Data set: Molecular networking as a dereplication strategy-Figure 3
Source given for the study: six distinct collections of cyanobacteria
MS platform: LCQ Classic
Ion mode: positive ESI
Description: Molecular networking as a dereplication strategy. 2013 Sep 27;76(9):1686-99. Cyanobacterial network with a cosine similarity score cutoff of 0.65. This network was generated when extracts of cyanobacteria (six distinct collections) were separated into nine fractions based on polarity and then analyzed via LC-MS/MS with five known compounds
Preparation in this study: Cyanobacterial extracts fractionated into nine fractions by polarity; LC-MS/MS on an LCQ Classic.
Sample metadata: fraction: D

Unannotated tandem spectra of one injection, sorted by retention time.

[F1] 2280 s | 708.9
# mass/charge, intensity
337.7, 2.6
343.1, 15.1
375.1, 3.3
382.8, 5.7
383.5, 18.9
394.9, 2.7
415.4, 2.2
426.8, 100.0
435.2, 10.4
448.2, 2.1
465.8, 8.0
467.0, 41.9
479.9, 3.1
510.0, 8.3
541.9, 10.6
581.8, 3.4

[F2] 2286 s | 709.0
# mass/charge, intensity
337.6, 2.7
343.0, 16.2
375.0, 4.8
382.4, 5.0
383.4, 26.1
394.9, 2.4
426.8, 100.0
435.0, 12.1
448.0, 2.5
464.3, 3.6
465.7, 4.6
467.0, 43.3
479.9, 3.1
510.0, 8.9
541.9, 10.7
582.0, 4.5

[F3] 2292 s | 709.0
# mass/charge, intensity
325.0, 2.7
337.6, 3.2
343.0, 16.4
375.0, 2.4
383.4, 28.2
394.8, 2.9
415.3, 4.0
426.8, 100.0
435.2, 10.0
448.1, 2.2
465.2, 2.3
465.9, 6.0
466.5, 9.5
467.2, 32.0
480.0, 2.4
510.0, 8.1
541.8, 12.4
581.9, 5.8

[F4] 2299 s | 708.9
# mass/charge, intensity
325.0, 2.3
337.7, 3.4
343.0, 10.7
375.1, 4.5
382.3, 2.4
383.4, 29.6
395.0, 6.8
426.8, 100.0
435.2, 11.7
448.1, 2.1
465.0, 3.6
466.3, 13.5
467.1, 36.6
509.9, 7.6
541.9, 14.3
582.3, 3.4

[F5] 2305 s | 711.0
# mass/charge, intensity
301.2, 8.7
303.0, 6.0
324.6, 3.8
338.1, 17.8
343.8, 10.6
345.1, 11.7
385.3, 12.1
395.6, 6.9
397.0, 35.4
411.9, 10.5
426.6, 12.8
428.0, 19.1
428.8, 100.0
436.5, 4.6
449.8, 2.5
465.3, 17.2
468.2, 9.7
511.5, 15.9
542.6, 6.0
543.2, 20.7
544.0, 5.6
709.1, 6.2

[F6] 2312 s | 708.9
# mass/charge, intensity
300.8, 4.5
325.0, 2.2
341.0, 2.4
343.0, 22.4
383.2, 5.4
395.0, 10.4
426.8, 100.0
428.3, 3.4
435.4, 11.1
444.2, 5.5
448.1, 3.5
463.1, 10.4
466.2, 3.0
467.2, 5.9
480.0, 2.3
509.8, 12.1
516.9, 3.5
541.9, 7.6
580.0, 6.7

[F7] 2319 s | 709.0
# mass/charge, intensity
296.8, 2.3
323.2, 2.5
343.0, 19.8
364.8, 2.6
374.8, 3.5
382.4, 5.5
383.7, 6.8
395.0, 7.9
426.8, 100.0
427.8, 3.0
448.3, 2.0
466.5, 5.6
480.1, 3.3
509.8, 3.4
541.7, 11.3
579.6, 3.0

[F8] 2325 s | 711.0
# mass/charge, intensity
215.1, 5.3
296.9, 7.2
299.2, 7.2
337.3, 6.4
343.0, 12.4
344.0, 5.7
344.8, 16.0
375.9, 4.2
383.1, 10.4
394.8, 10.0
396.8, 13.0
416.3, 4.4
426.7, 6.6
428.0, 19.4
428.8, 100.0
449.1, 2.6
467.1, 3.1
469.3, 4.0
509.9, 4.9
511.7, 3.6
543.7, 25.8
696.0, 4.3

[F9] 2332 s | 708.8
# mass/charge, intensity
297.2, 5.8
324.3, 3.6
325.1, 2.7
343.1, 57.1
375.0, 8.3
383.6, 8.8
426.8, 100.0
448.2, 7.7
467.2, 6.8
480.1, 4.7
510.1, 13.0
513.8, 3.9
541.8, 29.9
663.3, 7.3
